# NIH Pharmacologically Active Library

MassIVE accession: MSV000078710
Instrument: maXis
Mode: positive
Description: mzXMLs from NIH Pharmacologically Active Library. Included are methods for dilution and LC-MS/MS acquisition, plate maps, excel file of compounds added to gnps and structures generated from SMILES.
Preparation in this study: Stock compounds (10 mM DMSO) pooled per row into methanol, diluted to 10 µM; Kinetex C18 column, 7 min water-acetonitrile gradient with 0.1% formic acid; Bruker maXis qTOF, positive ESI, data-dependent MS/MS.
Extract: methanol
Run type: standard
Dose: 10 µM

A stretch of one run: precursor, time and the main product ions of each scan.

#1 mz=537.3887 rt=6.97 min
128.9544   3
234.9974   6
235.9945   3
266.7737   3
271.9644   3
369.2140   4
370.2065   3
371.1522   3
437.2967   3
441.0339   3
463.0759   3
522.3297   3
535.3141   3
537.3940   100

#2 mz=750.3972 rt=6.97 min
219.1668   7
331.1460   7
387.2206   7
450.1637   7
450.8903   6
537.3950   12
631.4127   12
693.3475   16
694.1763   7
694.3472   11
709.3804   100
710.3771   35
711.3796   51
712.3751   33

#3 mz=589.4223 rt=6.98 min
117.0854   13
149.0689   16
231.9908   15
236.1321   17
259.7884   15
279.1637   14
291.2402   20
301.1429   17
337.2173   15
429.3006   15
526.1760   13
546.3029   13
587.7332   13
589.4274   100

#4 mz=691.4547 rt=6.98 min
97.0735   16
123.0477   13
170.0820   20
265.1378   18
292.9104   17
309.1779   13
310.7969   17
537.3935   16
539.3701   12
573.4990   11
581.2659   12
688.4615   12
689.4491   11
691.4535   100

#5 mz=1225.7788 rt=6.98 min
219.9964   9
240.9491   12
409.1368   18
411.1507   10
537.3914   10
577.3350   100
578.3312   33
579.3309   47
580.3344   22
709.3868   18
710.3973   10
711.3809   14
712.3694   10
872.9862   10

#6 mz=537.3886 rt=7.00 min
159.1137   3
253.0036   5
279.1873   2
318.1884   3
322.0129   3
362.1433   3
369.2100   7
370.2100   3
413.6598   2
494.3840   3
495.1145   2
495.3640   5
522.3759   3
537.3939   100

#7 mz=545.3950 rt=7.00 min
104.9966   11
131.0720   11
165.8621   11
206.9584   17
222.9796   14
235.0024   11
246.1522   11
299.1467   13
314.9834   12
319.8521   11
331.1053   17
526.1812   12
533.4243   14
545.3996   100

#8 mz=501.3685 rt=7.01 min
184.1016   10
184.1205   7
215.1380   9
225.1127   9
270.8499   7
301.1847   7
313.0646   7
387.2325   9
400.2296   7
403.1736   7
435.3017   8
498.4861   12
498.5394   11
501.3751   100

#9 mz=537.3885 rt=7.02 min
118.9278   4
121.0623   4
216.9901   3
218.9973   3
222.9055   3
238.9794   3
261.0287   3
284.8094   3
305.3130   3
339.1323   3
369.2052   4
511.2094   3
533.4109   4
537.3928   100

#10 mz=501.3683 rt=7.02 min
128.9841   6
156.0954   10
178.1712   8
184.8831   6
203.1735   9
281.0431   8
423.1624   7
430.4115   7
443.2740   6
477.0320   6
481.3585   7
499.3979   6
499.7582   7
501.3736   100

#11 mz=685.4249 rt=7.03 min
90.9814   70
125.0586   70
209.0253   72
275.1219   77
278.8751   83
285.9324   70
287.2364   97
313.9318   72
319.9485   72
325.9108   72
334.9484   75
537.3900   90
651.8575   74
683.4309   100

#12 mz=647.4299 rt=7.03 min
115.0594   29
132.9955   19
147.1146   21
174.9315   18
175.1580   22
184.0856   18
185.8858   18
194.0189   18
235.0525   18
413.2797   21
434.9948   19
471.3024   22
557.3428   20
647.4343   100

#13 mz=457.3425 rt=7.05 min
59.0895   11
120.9855   10
143.0318   10
163.1483   9
184.8867   10
202.1786   10
243.0454   9
255.1703   8
257.2156   9
321.2274   9
351.0071   8
395.4851   9
439.2303   9
457.3480   100

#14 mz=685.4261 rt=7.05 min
87.0437   24
100.0772   16
191.0277   17
229.0807   16
322.0912   15
384.7530   15
423.1868   19
497.2866   18
535.2688   16
537.4030   15
612.4129   16
650.4039   18
683.4325   16
685.4357   100

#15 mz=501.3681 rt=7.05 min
110.9797   19
131.0810   19
158.0959   19
173.0960   22
184.9884   22
197.1221   19
223.0894   25
269.2143   21
271.2429   23
286.2417   19
310.2113   20
313.2370   24
498.4902   22
501.3740   100

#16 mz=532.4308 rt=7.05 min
94.0423   42
115.0228   85
116.9950   50
133.0326   38
143.0179   100
159.0458   36
181.0303   35
239.8228   43
337.2029   39
343.3969   36
353.7308   36
385.1661   36
386.1794   34
430.4067   35

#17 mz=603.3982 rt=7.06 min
185.1183   14
200.1066   10
226.8779   12
273.1277   10
401.3210   10
442.2388   10
446.2115   10
537.3997   25
538.3839   10
543.3809   10
570.7761   11
599.2153   10
601.4977   10
603.4033   100

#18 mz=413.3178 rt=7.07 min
73.0803   11
150.0889   16
154.1268   17
159.1160   12
163.1406   16
203.1759   12
216.1842   16
230.8191   16
287.2965   16
306.2625   14
310.2147   14
312.2372   15
379.2057   13
413.3220   100

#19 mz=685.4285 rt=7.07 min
117.0919   19
161.9429   15
183.0308   17
213.1339   18
268.2060   15
271.0330   14
319.9763   13
341.1579   14
366.9157   13
398.2366   13
477.8356   14
624.4700   13
680.4788   13
685.4359   100

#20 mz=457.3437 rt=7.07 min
138.1351   31
145.0598   32
166.9248   23
184.1122   52
212.1152   34
225.1602   28
273.9308   26
278.2068   28
291.1112   25
295.1801   31
329.1304   26
368.3621   36
396.8041   36
457.3497   100

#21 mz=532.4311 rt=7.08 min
105.0003   77
107.9622   75
115.0218   59
117.0165   54
133.0388   56
143.0146   100
144.0247   80
190.1346   52
250.1809   66
272.2468   65
273.0947   72
299.9524   72
413.6835   90
423.1451   63

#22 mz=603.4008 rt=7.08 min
239.1143   26
258.1165   21
271.1608   25
376.1036   22
382.1765   21
448.1600   25
522.5162   23
534.8358   21
537.3977   55
538.4079   18
561.4034   20
565.3726   21
600.3605   30
603.3969   100

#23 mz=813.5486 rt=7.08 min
156.9541   29
175.1339   29
184.8918   30
186.0944   26
195.0984   33
226.9377   26
299.8146   24
322.1303   26
349.7774   26
413.3274   30
537.3943   100
619.3327   26
626.4860   26
713.4862   28

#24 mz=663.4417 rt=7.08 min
213.0496   23
263.8689   19
383.1374   21
385.1512   24
398.0023   21
439.1867   53
440.2021   22
451.2961   20
495.2608   100
496.2714   30
497.2730   27
517.3424   21
550.8481   22
551.3184   35

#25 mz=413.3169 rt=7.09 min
133.0114   22
162.9095   25
189.9701   19
199.0831   24
212.1067   28
215.1292   38
261.0798   30
301.1259   20
312.2094   22
326.1836   32
329.1812   26
373.2415   22
390.6789   22
413.3181   100

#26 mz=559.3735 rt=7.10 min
213.0992   66
252.8674   66
283.2593   72
290.9077   87
342.1479   67
374.7773   61
389.3856   75
513.3938   100
518.3076   67
521.3299   72
555.1078   66
556.4545   64
557.3704   72
557.6899   72

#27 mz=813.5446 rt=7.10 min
128.1376   16
220.9749   16
299.1948   15
342.3135   18
358.1393   18
408.7960   18
437.9258   12
479.3470   15
481.3929   17
537.3873   100
538.3665   14
538.3932   18
581.7032   20
811.5682   15

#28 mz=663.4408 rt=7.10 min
125.0034   38
133.9842   33
220.9424   30
241.9576   29
384.1477   30
438.7884   30
439.1972   68
487.3372   31
495.2623   100
496.2576   67
601.9325   32
607.4877   29
608.4178   43
660.4853   32

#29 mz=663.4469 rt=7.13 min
156.0827   34
293.1968   32
328.0680   28
342.9508   38
383.1334   30
393.8640   33
439.1945   100
441.2181   40
441.7116   32
495.2661   68
501.8242   30
551.3245   36
551.3301   51
661.4678   29

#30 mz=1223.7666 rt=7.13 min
117.0963   11
362.9124   9
409.1504   15
411.1355   10
537.3907   12
577.3339   100
578.3409   29
579.3284   42
580.3332   21
618.3379   10
709.3747   43
710.3917   19
711.3742   13
712.3712   15

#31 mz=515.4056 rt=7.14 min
107.0809   40
113.0588   39
115.0209   86
125.1274   37
133.1147   46
143.0164   100
144.0213   38
177.1627   39
184.8801   42
253.1332   38
269.8645   41
378.2491   36
387.8199   41
401.9272   36

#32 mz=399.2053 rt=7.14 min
76.8907   77
139.0771   70
156.1348   88
157.1450   73
163.1152   82
184.8882   83
205.1952   100
242.1029   65
244.0768   87
270.1851   60
283.1687   77
381.2317   78
392.7862   65
397.3481   70

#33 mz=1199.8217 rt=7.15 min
226.9498   5
453.1544   6
493.1938   6
496.5633   6
503.0866   6
530.3115   6
537.3955   100
538.3982   49
539.3920   21
683.5562   8
685.4357   41
686.4418   22
687.4440   8
688.4405   6

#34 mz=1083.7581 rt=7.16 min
290.8566   16
369.1955   15
374.7655   16
420.2963   18
523.7728   15
537.3943   100
538.3938   36
539.3998   26
569.3561   33
570.3615   14
609.6674   17
629.7735   14
653.0307   18
759.6390   19

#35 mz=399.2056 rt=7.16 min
52.9134   29
95.0853   29
106.0698   32
110.0963   27
129.0899   29
133.0685   27
150.1248   27
152.0702   33
178.1094   32
245.0690   34
336.6505   27
344.6698   30
379.3174   35
399.2050   100

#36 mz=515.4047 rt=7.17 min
115.0248   79
119.0859   30
142.9672   30
143.0162   100
149.1343   28
179.0297   26
211.1449   27
220.9891   28
229.1917   24
230.0422   26
382.8065   25
394.1396   29
448.7704   26
513.3813   26

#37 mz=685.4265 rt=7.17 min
173.0694   7
239.0093   8
300.0864   8
393.2470   11
437.3167   7
493.7720   7
537.4051   11
573.3074   7
618.8513   7
621.4138   6
650.9305   6
663.4107   7
681.1788   6
685.4317   100

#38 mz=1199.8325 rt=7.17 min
231.2846   5
358.8280   5
369.2100   10
432.1997   5
537.3922   100
538.3927   44
539.3918   13
540.3807   5
586.7869   5
663.4415   6
685.4272   44
686.4296   20
687.4403   15
696.6209   5

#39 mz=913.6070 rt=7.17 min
90.9488   20
184.8824   19
195.9776   17
243.0789   18
248.2481   15
399.2068   100
400.2111   37
401.2017   49
402.2099   21
412.2388   15
439.7008   15
460.8078   15
496.3184   22
745.3438   18

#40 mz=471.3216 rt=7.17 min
146.0176   88
152.0800   86
165.1548   70
173.1349   100
188.1415   46
198.9815   68
288.1738   80
309.2159   52
330.1452   92
356.2162   66
362.9949   76
425.4444   94
442.3885   72
469.3581   50

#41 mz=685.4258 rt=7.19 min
156.1346   7
173.0773   10
184.8879   6
295.2207   6
302.1484   5
334.8854   6
346.9129   6
436.7552   9
497.2922   6
514.2950   6
526.7233   6
608.3942   6
669.3248   6
685.4338   100

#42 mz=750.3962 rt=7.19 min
184.0499   6
331.1365   8
521.2361   6
654.3094   6
693.1598   8
693.3459   22
694.3568   16
695.3405   14
709.3769   100
709.4670   9
710.2480   6
710.3795   56
711.3731   56
712.3815   38

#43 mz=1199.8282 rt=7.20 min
103.0173   7
226.9494   7
446.6775   6
537.3929   100
538.1959   6
538.3975   67
539.3884   24
539.4572   6
541.4052   6
685.4394   44
686.4349   39
687.2757   6
687.4302   13
1197.7704   6

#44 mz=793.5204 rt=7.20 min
191.0411   51
205.0467   42
212.8693   57
220.1852   50
277.1252   42
279.2066   41
341.8673   42
369.7726   46
471.0934   44
513.3566   44
537.8543   41
538.3960   56
563.3623   47
685.4337   100

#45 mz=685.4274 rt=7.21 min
123.1206   5
186.1244   6
197.9726   5
253.9986   4
261.0638   5
290.0969   5
388.2435   6
421.2642   4
450.7977   4
524.0100   5
537.4308   5
683.4355   8
683.5202   4
685.4343   100

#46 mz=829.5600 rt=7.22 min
200.9494   43
226.9499   37
243.1427   45
254.8907   44
537.3922   82
592.4188   39
687.4420   38
688.4569   46
755.5037   100
756.5057   45
757.4871   57
773.5266   52
786.4952   45
826.5629   43

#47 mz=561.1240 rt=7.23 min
142.9462   18
166.1698   23
226.9439   18
303.8745   20
310.3061   20
377.7965   19
385.2374   20
391.2967   19
434.2266   20
475.3896   19
559.1270   100
559.2845   19
559.3758   47
561.1201   39

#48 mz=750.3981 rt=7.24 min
333.0656   9
447.1472   6
523.1912   6
631.4215   5
653.3082   8
655.3174   7
693.3491   27
694.3518   14
695.3505   13
696.3582   6
709.3787   100
710.3811   51
711.3771   54
712.3787   23

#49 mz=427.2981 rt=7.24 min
213.1485   50
214.1551   42
220.1353   50
250.1621   40
253.7955   39
300.1766   42
301.1740   46
315.1703   47
339.8101   40
372.1538   37
380.3733   38
407.7581   50
413.1899   54
427.2945   100

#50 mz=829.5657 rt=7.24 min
213.1020   22
221.1494   24
228.1598   18
537.3821   33
553.3643   19
597.8712   21
718.4575   21
728.5078   24
754.4752   27
755.4988   100
756.5062   65
812.1881   23
826.8886   24
829.5728   28

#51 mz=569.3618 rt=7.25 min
184.8801   33
190.0249   33
201.1610   38
213.0207   42
219.1825   33
284.2784   46
305.8656   53
360.1231   34
373.1682   34
397.2404   46
407.2800   52
529.3357   37
567.4902   35
569.3609   100

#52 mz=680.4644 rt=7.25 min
221.8900   52
331.1521   48
383.1354   49
439.2052   50
495.2639   93
537.3922   90
538.4075   77
552.3259   62
579.3243   52
607.3829   57
607.4018   67
677.4525   68
678.4388   53
680.4590   100

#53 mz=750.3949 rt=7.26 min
441.2776   9
487.1846   6
505.1787   6
631.4388   7
653.3168   9
655.3215   7
693.3456   22
694.3530   11
695.3477   15
696.3549   9
709.3814   100
710.3813   56
711.3804   50
712.3823   21

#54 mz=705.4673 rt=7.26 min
108.0821   18
158.9593   24
163.1202   15
216.9251   14
268.8713   13
473.0312   14
495.2661   22
524.6474   17
583.3934   14
663.5141   13
674.4432   19
683.9356   15
703.4203   15
705.4687   100

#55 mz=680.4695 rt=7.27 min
210.0879   36
328.1993   35
439.1966   100
495.2632   56
496.2672   66
537.4087   35
551.3254   57
552.3538   62
553.3592   38
559.4767   35
581.2369   36
607.3875   74
609.3992   36
677.1907   35

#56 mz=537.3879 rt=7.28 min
144.0764   4
171.0310   4
200.1180   5
289.0742   4
323.2213   5
332.9296   4
333.1947   4
340.1335   5
369.2052   11
370.2314   6
382.7454   5
411.1861   6
535.2969   5
537.3953   100

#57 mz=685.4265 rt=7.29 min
225.0411   3
232.1246   3
307.1623   3
380.0167   2
384.1562   4
384.6948   2
445.0858   2
479.7656   3
489.1405   2
537.3965   3
552.8547   2
581.8715   2
589.8156   2
685.4344   100

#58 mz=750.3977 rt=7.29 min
317.0527   4
331.1356   6
502.7438   4
631.4406   6
637.3071   4
677.3289   5
693.3536   11
694.3535   10
695.3503   13
696.3416   5
709.3751   100
710.3842   40
711.3834   52
712.3828   26

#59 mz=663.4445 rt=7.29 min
155.1146   15
311.3050   12
327.0772   37
383.1360   31
384.1359   19
439.2023   69
440.1931   22
495.2627   48
497.2617   26
527.9588   13
551.3290   55
552.3259   21
615.4189   15
661.4495   100

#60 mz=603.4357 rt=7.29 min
122.1003   20
130.1667   24
213.2039   26
282.0849   20
355.2225   27
398.3008   22
441.3941   21
517.3853   22
519.3778   34
537.4001   32
557.4176   21
600.9077   20
601.4787   24
603.4379   100

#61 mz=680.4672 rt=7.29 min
206.9612   25
305.1006   24
371.1489   24
439.2003   30
439.2065   24
440.1986   34
495.2672   94
497.2712   30
537.3961   30
551.3243   100
552.3221   23
607.3823   31
608.4077   48
677.4449   29

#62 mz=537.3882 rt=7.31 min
163.1535   5
234.9960   6
255.2596   7
276.1229   6
296.0120   7
314.1080   5
353.7722   6
369.2124   11
383.7156   6
384.7339   7
458.2195   7
476.2756   6
521.1802   5
537.3961   100

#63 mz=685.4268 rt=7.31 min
242.0970   2
246.8584   2
264.0277   2
326.1658   2
347.2290   2
347.6779   2
496.2589   2
497.2532   2
537.3850   2
626.3773   2
633.9669   2
652.9196   2
683.4445   2
685.4360   100

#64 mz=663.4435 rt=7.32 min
201.8167   17
307.0193   17
307.1137   23
327.0745   23
383.1386   54
439.2027   51
440.2010   33
495.2660   100
496.2702   65
551.3206   44
552.3414   17
553.3461   20
607.3994   22
661.4426   87

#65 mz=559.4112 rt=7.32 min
115.0763   15
159.0811   18
235.1303   16
247.0336   15
280.1593   15
297.2049   15
302.2011   18
357.2737   21
473.3523   21
499.3798   16
517.3205   15
517.6601   16
556.3655   15
559.4163   100

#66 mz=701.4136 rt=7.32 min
178.8838   48
185.1049   37
250.1750   42
289.9377   43
406.7223   37
495.4069   38
560.3208   39
574.3391   37
589.3130   85
590.2984   54
645.3696   100
646.3769   68
699.4573   44
699.4714   43

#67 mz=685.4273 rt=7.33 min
132.9928   1
228.1114   1
291.8891   1
383.1573   1
473.4293   1
525.3176   1
537.4069   1
564.9509   1
625.9675   1
648.1461   1
662.5195   1
681.3975   1
683.4352   2
685.4340   100

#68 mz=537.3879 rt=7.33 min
134.0992   7
175.1496   8
190.1344   7
202.0792   7
203.0934   8
345.8980   8
351.7304   8
388.1840   7
407.2675   8
408.7872   7
424.3206   7
491.1488   7
510.0880   7
537.3906   100

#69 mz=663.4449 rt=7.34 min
133.0846   12
251.0488   13
327.0764   24
376.2886   11
383.1390   47
439.2023   65
440.2025   18
467.3986   16
495.2653   100
496.2683   43
551.3263   74
552.3318   28
607.3909   36
661.4451   14

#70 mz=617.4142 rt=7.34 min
150.0205   52
186.0101   55
202.9545   54
240.9550   66
242.9520   54
249.9950   63
297.1047   60
297.2488   67
377.2622   68
577.3186   100
577.3594   71
608.6841   62
614.4047   54
615.4500   60

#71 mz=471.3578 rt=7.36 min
70.8883   100
129.9892   72
162.1301   64
184.8797   62
197.0658   61
200.1682   66
348.6908   64
349.9742   74
358.1197   57
364.9126   54
371.3089   56
438.4205   94
468.3239   62
469.3836   57

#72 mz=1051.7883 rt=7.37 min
156.9390   6
242.8557   5
272.1643   5
304.1236   5
323.2203   5
386.2753   5
495.2719   15
537.3925   100
538.3958   21
539.3989   16
540.4123   6
552.3244   7
663.4555   8
686.4296   6

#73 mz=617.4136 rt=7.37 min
168.9361   53
176.1307   53
223.0057   72
226.9584   47
240.9579   100
241.9644   49
242.9657   47
265.9645   49
267.1571   51
310.0775   51
427.9195   53
457.2643   53
571.4742   52
615.5237   49

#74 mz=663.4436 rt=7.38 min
251.0479   24
307.1074   12
327.0777   52
328.0838   17
383.1382   77
384.1463   19
439.2020   100
440.2051   21
441.2042   14
495.2659   99
496.2654   43
497.2715   10
551.3286   26
607.3920   14

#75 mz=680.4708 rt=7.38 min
327.0805   26
383.1400   67
439.2053   98
440.2088   23
495.2596   100
496.2708   25
511.2571   19
551.3276   96
552.3347   44
553.3262   21
607.3898   42
608.3835   23
663.4579   20
677.4677   18

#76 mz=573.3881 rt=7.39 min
102.0681   11
185.1264   12
196.9404   11
204.1844   13
217.1921   15
244.8702   11
342.2397   13
363.2763   11
365.7273   11
469.9328   12
487.3193   12
529.3358   11
535.3827   12
573.3914   100

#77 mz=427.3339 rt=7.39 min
119.0870   19
123.1184   23
129.0833   17
161.1334   19
222.2310   16
259.9425   21
319.9657   24
322.2805   20
332.8675   16
352.1565   19
389.2283   16
418.3685   17
424.4893   22
427.3401   100

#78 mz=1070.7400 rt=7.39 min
150.0865   24
207.1443   15
220.2003   15
221.1733   25
236.1556   21
250.1777   35
266.1679   21
294.1688   15
394.2866   16
538.3922   15
639.9137   18
685.4335   100
686.4359   63
687.4324   16

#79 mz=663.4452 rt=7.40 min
307.1057   13
327.0754   27
328.0833   15
363.1677   12
383.1412   66
384.1387   12
439.2029   83
440.2048   38
441.2051   12
495.2634   100
496.2711   28
551.3248   35
552.3311   12
607.3874   19

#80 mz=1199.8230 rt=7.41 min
452.1339   3
466.4058   3
527.4234   3
537.3943   100
538.3958   29
539.3946   14
540.3976   5
670.4954   3
677.1033   3
685.4323   35
686.4316   17
687.4336   3
687.4780   3
943.4902   3

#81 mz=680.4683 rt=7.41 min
327.0808   29
383.1396   35
384.1316   29
439.2034   81
440.2050   16
495.2632   100
496.2628   38
497.2673   33
551.3256   87
552.3242   21
607.3856   46
608.3829   20
663.4522   27
678.3417   20

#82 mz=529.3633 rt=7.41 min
98.9870   12
105.0006   12
129.9827   12
217.0602   11
245.0883   10
323.8224   11
445.2198   12
454.1719   10
457.2396   10
493.3265   10
505.3035   10
510.8441   10
518.3120   13
529.3679   100

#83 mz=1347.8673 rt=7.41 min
129.9918   3
372.0272   3
537.3858   3
576.9507   2
664.4526   5
676.2158   2
685.3083   3
685.4344   100
685.6707   3
686.4385   50
686.8250   3
687.4452   14
688.4260   4
688.4631   4

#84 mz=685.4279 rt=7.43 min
184.8887   1
302.6855   1
384.1480   1
392.0568   1
440.2067   1
496.2722   1
497.2684   1
603.8626   1
615.0953   1
628.7551   1
670.4284   1
683.3831   1
683.7905   1
685.4343   100

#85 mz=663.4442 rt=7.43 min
307.1068   14
327.0759   33
328.0852   13
383.1395   59
384.1469   23
439.2036   66
440.2033   15
495.2659   100
496.2662   36
497.2643   9
551.3290   61
552.3358   33
607.3951   22
608.3873   16

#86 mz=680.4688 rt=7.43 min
327.0743   32
383.1400   48
439.1988   72
440.2022   19
495.2662   100
496.2740   35
551.3267   83
552.3315   30
553.3494   14
607.3912   41
608.3945   26
609.3965   15
663.4507   42
680.4723   25

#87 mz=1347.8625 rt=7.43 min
206.1229   2
539.3950   2
551.3352   2
552.3369   2
609.3481   2
663.4500   3
664.4581   2
685.4357   100
686.1591   2
686.4370   44
687.4454   14
688.4520   4
689.4493   2
703.4720   3

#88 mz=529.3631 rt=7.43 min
119.0883   68
137.1334   74
141.9413   80
156.8221   82
178.1151   68
184.8855   71
227.1988   72
323.1315   69
470.2565   69
482.7868   80
484.4194   72
489.3294   68
512.3839   74
527.4250   100

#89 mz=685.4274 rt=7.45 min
229.1562   1
440.1964   1
441.2072   1
495.2720   1
496.2689   1
552.3284   1
553.3306   1
562.5986   1
586.9188   1
671.2794   1
672.5641   1
683.4157   1
683.4958   1
685.4355   100

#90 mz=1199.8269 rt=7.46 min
226.9530   3
270.7352   3
379.3457   3
446.4052   3
494.9550   3
522.8581   3
525.3688   3
530.4862   3
537.3931   100
538.3971   30
539.3949   12
685.4311   41
686.4323   18
687.4377   6

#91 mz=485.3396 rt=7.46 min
109.1007   8
149.1298   10
151.8891   10
171.1377   12
269.1917   9
284.1981   10
342.2105   12
371.2408   8
441.2309   10
470.2957   9
482.4198   9
483.2508   9
483.3705   11
485.3435   100
